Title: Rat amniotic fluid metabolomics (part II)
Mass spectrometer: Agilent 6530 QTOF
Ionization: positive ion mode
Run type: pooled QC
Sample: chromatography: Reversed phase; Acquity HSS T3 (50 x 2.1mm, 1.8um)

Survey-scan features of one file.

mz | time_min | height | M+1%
279.232 | 22.50 | 9.7e4 | 20
399.769 | 22.50 | 7.8e4 | 47
335.152 | 22.50 | 5.2e4 | -
595.401 | 22.50 | 3.6e4 | 43
159.093 | 22.50 | 3.5e4 | 23
637.307 | 22.50 | 3.3e4 | 38
548.370 | 22.51 | 8.5e4 | 34
260.658 | 22.51 | 6.8e4 | 30
570.354 | 22.51 | 5.4e4 | 35
489.356 | 22.53 | 6.7e4 | 30
541.386 | 22.53 | 3.3e4 | -
427.249 | 22.53 | 7.8e4 | 28
506.359 | 22.53 | 3.9e4 | -
524.372 | 22.56 | 9.0e5 | 29
546.354 | 22.56 | 6.0e5 | -
547.366 | 22.56 | 1.8e5 | -
281.663 | 22.56 | 1.7e5 | 30
408.775 | 22.56 | 9.6e4 | 49
543.345 | 22.56 | 8.4e4 | 58
293.179 | 22.57 | 1.6e5 | 17
352.180 | 22.57 | 7.1e4 | -
334.206 | 22.57 | 5.9e4 | -
443.332 | 22.57 | 3.2e4 | 23
704.448 | 22.58 | 4.5e4 | 41
650.439 | 22.58 | 4.4e4 | 39
487.351 | 22.58 | 4.2e4 | 31
508.377 | 22.59 | 2.6e5 | 34
530.358 | 22.59 | 1.5e5 | -
273.666 | 22.59 | 6.4e4 | 30
353.267 | 22.60 | 3.8e5 | 21
282.279 | 22.60 | 7.8e4 | 21
304.261 | 22.60 | 5.5e4 | -
185.119 | 22.60 | 4.4e4 | 20
513.353 | 22.60 | 3.3e4 | 38
269.226 | 22.61 | 1.1e5 | 21
281.663 | 22.63 | 3.3e5 | 30
524.371 | 22.65 | 2.8e6 | 31
482.325 | 22.65 | 4.2e4 | 26
805.023 | 22.66 | 1.3e5 | 90
552.330 | 22.66 | 4.1e4 | 59
543.344 | 22.67 | 2.9e5 | 59
445.782 | 22.68 | 3.9e4 | 56
433.782 | 22.68 | 9.8e4 | 49
459.807 | 22.68 | 6.1e4 | 55
343.194 | 22.68 | 5.1e4 | 21
546.353 | 22.69 | 2.6e6 | 31
305.248 | 22.69 | 9.9e4 | 22
421.782 | 22.69 | 7.4e4 | 49
703.474 | 22.69 | 3.8e4 | 48
379.282 | 22.70 | 5.2e5 | 22
463.341 | 22.70 | 5.2e4 | 28
535.395 | 22.70 | 5.0e4 | 32
518.342 | 22.70 | 4.0e4 | -
281.247 | 22.70 | 3.8e4 | -
675.484 | 22.70 | 3.6e4 | -
559.397 | 22.71 | 5.9e4 | 43
513.355 | 22.71 | 5.7e4 | 37
556.370 | 22.71 | 3.5e4 | -
557.378 | 22.71 | 3.3e4 | 40
572.370 | 22.72 | 2.1e5 | 32
599.434 | 22.72 | 1.3e5 | 42
550.387 | 22.72 | 1.1e5 | 35
539.384 | 22.72 | 3.5e4 | -
517.386 | 22.72 | 3.3e4 | -
319.195 | 22.73 | 2.8e5 | 19
337.168 | 22.73 | 9.4e4 | 20
487.340 | 22.73 | 9.4e4 | 30
457.343 | 22.75 | 3.9e4 | 26
545.408 | 22.76 | 3.6e4 | -
408.310 | 22.78 | 3.2e5 | 24
228.196 | 22.78 | 7.3e4 | -
466.332 | 22.78 | 6.8e4 | 33
184.986 | 22.78 | 4.4e4 | 7
125.986 | 22.78 | 2.0e5 | 4
84.960 | 22.78 | 6.9e4 | -
508.376 | 22.78 | 5.4e4 | 32
143.959 | 22.78 | 4.7e4 | -
485.298 | 22.81 | 4.8e4 | 31
538.393 | 22.81 | 3.7e4 | -
561.414 | 22.82 | 6.5e5 | 34
489.356 | 22.82 | 1.1e5 | 32
521.420 | 22.82 | 9.7e4 | -
395.221 | 22.82 | 9.2e4 | 23
577.391 | 22.82 | 5.4e4 | 37
463.372 | 22.82 | 4.8e4 | 36
563.429 | 22.83 | 4.9e5 | 32
336.222 | 22.83 | 1.8e5 | 19
295.195 | 22.83 | 1.7e5 | 18
546.357 | 22.83 | 8.6e4 | -
551.435 | 22.83 | 6.6e4 | 38
579.399 | 22.83 | 3.4e4 | 32
408.309 | 22.83 | 3.1e5 | 23
532.375 | 22.83 | 2.9e5 | 35
510.392 | 22.83 | 2.3e5 | 30
541.388 | 22.83 | 1.1e5 | 36
228.196 | 22.83 | 8.8e4 | 15
732.479 | 22.83 | 6.3e4 | 41
221.175 | 22.83 | 4.6e4 | -
678.471 | 22.83 | 4.3e4 | 40
250.178 | 22.83 | 4.0e4 | -
535.397 | 22.84 | 5.3e4 | -
491.372 | 22.85 | 5.5e5 | 30
507.341 | 22.85 | 4.3e4 | -
125.986 | 22.87 | 1.6e5 | -
84.960 | 22.87 | 5.7e4 | -
184.985 | 22.87 | 3.3e4 | -
143.959 | 22.88 | 3.7e4 | -
615.461 | 22.89 | 4.8e5 | 36
631.438 | 22.89 | 5.2e4 | 40
597.450 | 22.89 | 4.6e4 | 40
513.356 | 22.89 | 3.5e4 | -
421.249 | 22.90 | 1.2e5 | 25
613.443 | 22.90 | 6.6e4 | 44
589.444 | 22.90 | 6.4e4 | -
558.393 | 22.90 | 4.7e4 | -
536.407 | 22.90 | 3.5e4 | -
321.211 | 22.91 | 2.9e5 | 19
603.465 | 22.91 | 1.5e5 | 38
515.376 | 22.91 | 1.2e5 | 31
471.349 | 22.91 | 1.1e5 | 37
310.312 | 22.91 | 1.1e5 | 22
332.293 | 22.91 | 8.7e4 | 23
362.238 | 22.91 | 8.1e4 | 23
545.417 | 22.91 | 3.6e4 | -
327.228 | 22.91 | 3.3e4 | 21
381.299 | 22.92 | 2.1e5 | 25
380.211 | 22.92 | 8.7e4 | 24
543.402 | 22.92 | 6.2e4 | 36
377.270 | 22.92 | 5.0e4 | -
577.476 | 22.92 | 3.8e4 | -
399.253 | 22.93 | 5.0e5 | 23
591.460 | 22.93 | 9.7e4 | 37
587.430 | 22.93 | 3.6e4 | 41
574.387 | 22.93 | 4.3e4 | -
637.494 | 22.93 | 3.8e4 | -
465.391 | 22.94 | 4.6e4 | 33
552.404 | 22.95 | 3.2e4 | 36
517.387 | 22.96 | 1.1e5 | 32
593.474 | 22.96 | 3.8e4 | 35
125.986 | 22.98 | 2.1e5 | 4
84.960 | 22.98 | 7.5e4 | -
143.959 | 22.98 | 5.2e4 | -
184.986 | 22.98 | 4.9e4 | 7
449.360 | 23.00 | 3.7e4 | 30
617.475 | 23.02 | 7.6e5 | 38
633.446 | 23.02 | 6.5e4 | 40
595.488 | 23.02 | 4.5e4 | 39
577.482 | 23.03 | 3.8e4 | -
256.146 | 23.03 | 4.6e4 | 30
475.240 | 23.03 | 3.2e4 | -
707.490 | 23.05 | 4.6e4 | -
410.258 | 23.05 | 4.3e4 | -
615.876 | 23.06 | 9.2e4 | 54
391.285 | 23.07 | 3.8e6 | 28
113.138 | 23.07 | 2.0e5 | 9
436.342 | 23.07 | 1.7e5 | 29
167.037 | 23.07 | 7.2e4 | 9
429.240 | 23.07 | 6.6e4 | 28
261.152 | 23.07 | 6.6e4 | 17
464.372 | 23.07 | 4.6e4 | 32
422.326 | 23.07 | 3.5e4 | 31
149.028 | 23.08 | 4.8e5 | 8
279.162 | 23.08 | 2.1e5 | -
71.091 | 23.08 | 8.2e4 | -
74.102 | 23.08 | 7.3e4 | -
803.532 | 23.08 | 7.0e6 | 58
605.889 | 23.10 | 7.9e5 | 13
614.376 | 23.10 | 2.2e5 | 80
798.553 | 23.10 | 4.4e4 | 49
865.502 | 23.12 | 5.7e4 | 50
319.262 | 23.12 | 5.4e4 | 22
410.257 | 23.13 | 1.6e5 | 51
475.235 | 23.13 | 5.2e4 | 26
256.146 | 23.13 | 5.1e4 | 31
235.633 | 23.13 | 3.7e4 | 33
362.246 | 23.14 | 5.1e4 | 52
295.263 | 23.14 | 4.7e4 | -
167.109 | 23.14 | 3.8e4 | 19
413.267 | 23.15 | 2.1e6 | 28
635.456 | 23.16 | 3.4e4 | 40
619.491 | 23.17 | 2.4e5 | 38
617.475 | 23.17 | 9.6e4 | 39
713.503 | 23.17 | 7.2e4 | 46
323.227 | 23.18 | 1.3e5 | 20
364.253 | 23.18 | 1.1e5 | 23
423.253 | 23.18 | 6.8e4 | 26
818.539 | 23.18 | 6.6e4 | -
597.451 | 23.18 | 5.7e4 | 38
607.497 | 23.18 | 4.5e4 | 39
545.418 | 23.18 | 3.2e4 | 38
812.542 | 23.18 | 5.8e4 | 48
427.282 | 23.18 | 5.1e4 | 25
817.560 | 23.18 | 4.1e4 | -
774.566 | 23.22 | 3.1e5 | 47
796.548 | 23.22 | 3.0e5 | 48
583.256 | 23.22 | 1.8e5 | 39
406.759 | 23.22 | 1.3e5 | 48
756.554 | 23.22 | 5.8e4 | 47
645.293 | 23.23 | 1.5e5 | 41
613.267 | 23.23 | 9.8e4 | 45
581.241 | 23.23 | 3.7e4 | 41
667.275 | 23.23 | 3.3e4 | 44
338.343 | 23.23 | 2.9e5 | 24
360.325 | 23.24 | 2.1e5 | 24
844.548 | 23.27 | 1.2e5 | 51
430.759 | 23.27 | 4.6e4 | 52
820.548 | 23.28 | 1.9e5 | 49
822.563 | 23.28 | 1.7e5 | 45
418.759 | 23.29 | 7.6e4 | 52
800.579 | 23.33 | 1.1e5 | 44
419.765 | 23.33 | 6.0e4 | 46
175.622 | 23.33 | 4.8e4 | 23
431.766 | 23.33 | 3.8e4 | 51
798.565 | 23.34 | 1.5e5 | 49
673.528 | 23.34 | 6.2e4 | 41
846.562 | 23.37 | 6.3e4 | 52
84.960 | 23.49 | 9.9e4 | -
125.987 | 23.49 | 2.8e5 | 4
143.959 | 23.49 | 7.4e4 | -
184.986 | 23.49 | 7.0e4 | 8
824.578 | 23.54 | 3.2e5 | 49
802.596 | 23.54 | 1.5e5 | 49
420.774 | 23.54 | 1.2e5 | 52
784.584 | 23.54 | 3.5e4 | 50
804.577 | 23.54 | 3.2e4 | -
655.490 | 23.56 | 8.5e4 | 42
872.577 | 23.58 | 4.6e4 | 55
432.774 | 23.59 | 3.6e4 | -
675.545 | 23.60 | 3.6e5 | 41
697.526 | 23.60 | 2.4e5 | 42
357.250 | 23.60 | 2.3e5 | 42
694.514 | 23.60 | 5.4e4 | 87
413.268 | 23.65 | 4.9e4 | -
848.578 | 23.66 | 1.1e5 | 50
850.594 | 23.66 | 8.2e4 | 44
701.561 | 23.70 | 5.9e5 | 43
723.543 | 23.70 | 2.5e5 | 42
370.258 | 23.70 | 2.4e5 | 44
720.531 | 23.70 | 8.9e4 | 88
379.244 | 23.70 | 4.0e4 | 45
848.579 | 23.77 | 1.1e5 | 50
711.543 | 23.80 | 1.7e5 | 42
364.258 | 23.80 | 1.2e5 | 43
689.561 | 23.81 | 1.8e5 | 40
469.367 | 23.83 | 2.5e5 | 32
657.507 | 23.83 | 5.7e4 | 43
429.374 | 23.83 | 4.4e4 | 32
727.571 | 23.83 | 3.5e4 | 47
413.267 | 23.84 | 4.8e4 | 26
754.537 | 23.85 | 6.5e4 | 45
776.522 | 23.85 | 6.2e4 | 48
722.555 | 23.87 | 5.2e4 | 54
730.540 | 23.89 | 1.3e5 | 45
752.521 | 23.89 | 1.6e5 | 43
384.747 | 23.89 | 7.9e4 | 45
802.537 | 23.95 | 1.1e5 | 49
409.754 | 23.95 | 4.5e4 | 46
778.538 | 23.97 | 1.1e5 | 48
397.755 | 23.98 | 5.4e4 | 48
725.558 | 23.99 | 1.9e5 | 43
371.265 | 23.99 | 1.8e5 | 43
722.546 | 23.99 | 8.4e4 | 86
703.576 | 24.01 | 1.2e6 | 45
780.555 | 24.04 | 1.9e5 | 46
802.536 | 24.06 | 6.2e4 | 48
409.754 | 24.06 | 3.9e4 | 46
756.554 | 24.08 | 1.4e5 | 48
778.536 | 24.08 | 6.9e4 | 48
397.754 | 24.09 | 4.4e4 | 48
806.569 | 24.09 | 1.8e5 | 50
828.551 | 24.09 | 9.9e4 | 52
422.762 | 24.09 | 6.7e4 | 47
706.540 | 24.09 | 5.9e4 | 42
744.555 | 24.11 | 5.2e4 | 45
782.572 | 24.14 | 4.9e5 | 47
804.553 | 24.14 | 1.9e5 | 49
410.763 | 24.14 | 1.2e5 | 48
801.541 | 24.14 | 3.6e4 | 91
775.051 | 24.15 | 3.6e4 | 94
729.593 | 24.16 | 2.4e5 | 46
384.273 | 24.17 | 9.0e4 | 44
751.573 | 24.17 | 8.9e4 | 44
125.986 | 24.19 | 1.9e5 | 4
84.960 | 24.19 | 6.6e4 | 2
143.959 | 24.19 | 4.0e4 | -
184.986 | 24.19 | 3.6e4 | 8
732.556 | 24.21 | 3.0e5 | 45
754.537 | 24.21 | 1.7e5 | 44
385.755 | 24.21 | 1.2e5 | 46
705.592 | 24.23 | 7.3e4 | 43
806.571 | 24.26 | 8.3e5 | 54
828.553 | 24.26 | 2.0e5 | 51
825.541 | 24.26 | 5.3e4 | 104
422.762 | 24.27 | 1.1e5 | 51
804.553 | 24.29 | 1.5e5 | 49
410.762 | 24.29 | 6.7e4 | 47
801.541 | 24.29 | 3.8e4 | 93
782.571 | 24.30 | 9.3e5 | 51
758.570 | 24.41 | 1.0e6 | 49
782.568 | 24.42 | 8.1e4 | 40
777.541 | 24.42 | 3.9e4 | 99
780.552 | 24.43 | 1.5e5 | 47
398.762 | 24.44 | 6.9e4 | 46
802.547 | 24.44 | 3.8e4 | 96
808.586 | 24.45 | 5.0e5 | 49
830.567 | 24.46 | 1.2e5 | 48
423.769 | 24.46 | 6.0e4 | 50
125.986 | 24.47 | 7.0e4 | 5
411.770 | 24.52 | 8.5e4 | 53
803.554 | 24.52 | 4.8e4 | 94
784.585 | 24.54 | 1.1e6 | 51
806.567 | 24.54 | 2.2e5 | 49
369.352 | 24.54 | 8.3e4 | 30
731.606 | 24.56 | 1.1e5 | 44
766.575 | 24.61 | 2.1e5 | 49
724.526 | 24.61 | 4.0e4 | 53
724.529 | 24.62 | 4.7e4 | 45
788.558 | 24.62 | 3.2e4 | 55
796.584 | 24.64 | 5.1e4 | 53
734.571 | 24.66 | 1.8e5 | 43
742.576 | 24.67 | 1.7e5 | 47
764.557 | 24.67 | 5.6e4 | 47
756.553 | 24.67 | 5.3e4 | 59
772.584 | 24.69 | 1.1e5 | 46
794.572 | 24.69 | 5.1e4 | 57
125.986 | 24.70 | 1.6e5 | 4
84.960 | 24.70 | 5.8e4 | -
832.582 | 24.71 | 5.1e4 | 51
424.776 | 24.71 | 3.2e4 | 55
810.599 | 24.72 | 1.2e5 | 51
790.571 | 24.73 | 9.1e4 | 52
792.586 | 24.73 | 6.8e4 | 46
403.772 | 24.73 | 5.1e4 | 49
768.590 | 24.74 | 2.9e5 | 49
750.543 | 24.74 | 3.8e4 | 47
757.621 | 24.74 | 7.1e4 | 56
760.586 | 24.82 | 9.9e5 | 49
782.568 | 24.84 | 1.9e5 | 49
779.558 | 24.84 | 5.2e4 | 98
399.770 | 24.84 | 9.8e4 | 48
794.606 | 24.88 | 2.1e5 | 51
816.582 | 24.88 | 7.3e4 | 53
834.601 | 24.89 | 2.8e5 | 52
856.582 | 24.89 | 9.6e4 | 52
436.777 | 24.89 | 5.2e4 | 52
416.779 | 24.89 | 3.2e4 | 52
125.986 | 24.91 | 1.4e5 | 4
84.960 | 24.91 | 5.1e4 | 1
808.581 | 24.93 | 7.1e4 | 55
770.604 | 24.93 | 4.2e4 | 46
412.777 | 24.93 | 4.1e4 | 48
832.584 | 24.94 | 1.3e5 | 51
424.778 | 24.94 | 6.2e4 | 53
810.602 | 24.97 | 7.9e5 | 55
786.603 | 25.07 | 9.9e5 | 52
805.573 | 25.09 | 6.5e4 | 97
808.585 | 25.09 | 2.3e5 | 51
412.778 | 25.10 | 1.2e5 | 51
836.618 | 25.13 | 1.1e5 | 52
437.785 | 25.13 | 3.4e4 | 52
858.599 | 25.14 | 5.4e4 | 52
744.590 | 25.15 | 3.9e4 | 45
774.601 | 25.19 | 3.3e4 | 49
796.600 | 25.19 | 4.2e4 | 52
663.496 | 25.24 | 3.3e4 | 45
768.587 | 25.26 | 4.2e4 | 48
834.599 | 25.29 | 2.0e5 | 51
425.785 | 25.29 | 1.1e5 | 50
746.606 | 25.29 | 6.2e4 | 47
831.586 | 25.30 | 4.4e4 | 99
812.617 | 25.31 | 5.4e5 | 50
836.612 | 25.34 | 6.9e4 | 42
794.605 | 25.34 | 4.2e4 | 51
752.559 | 25.35 | 6.5e4 | 48
759.638 | 25.38 | 8.1e4 | 50
399.296 | 25.39 | 3.2e4 | 52
781.618 | 25.39 | 4.2e4 | 50
784.583 | 25.44 | 3.8e4 | -
792.587 | 25.44 | 3.3e4 | 59
589.480 | 25.47 | 6.2e4 | 38
808.629 | 25.48 | 5.2e4 | 33
818.603 | 25.54 | 1.1e5 | 52
417.788 | 25.54 | 4.2e4 | 53
796.621 | 25.54 | 1.1e5 | 54
412.303 | 25.56 | 6.8e4 | 50
807.631 | 25.57 | 8.9e4 | -
785.653 | 25.58 | 1.9e5 | 52
788.618 | 25.61 | 4.4e5 | 47
413.786 | 25.61 | 1.1e5 | 50
808.089 | 25.61 | 4.0e4 | 30
810.599 | 25.62 | 1.9e5 | -
838.631 | 25.62 | 4.7e4 | 57
811.666 | 25.69 | 3.4e5 | 52
830.637 | 25.70 | 4.1e4 | 106
425.311 | 25.70 | 1.2e5 | 53
833.651 | 25.74 | 2.0e5 | 52
615.497 | 25.79 | 5.8e5 | 40
836.615 | 25.87 | 9.1e4 | 50
814.633 | 25.87 | 4.2e4 | 56
665.513 | 25.91 | 1.0e5 | 46
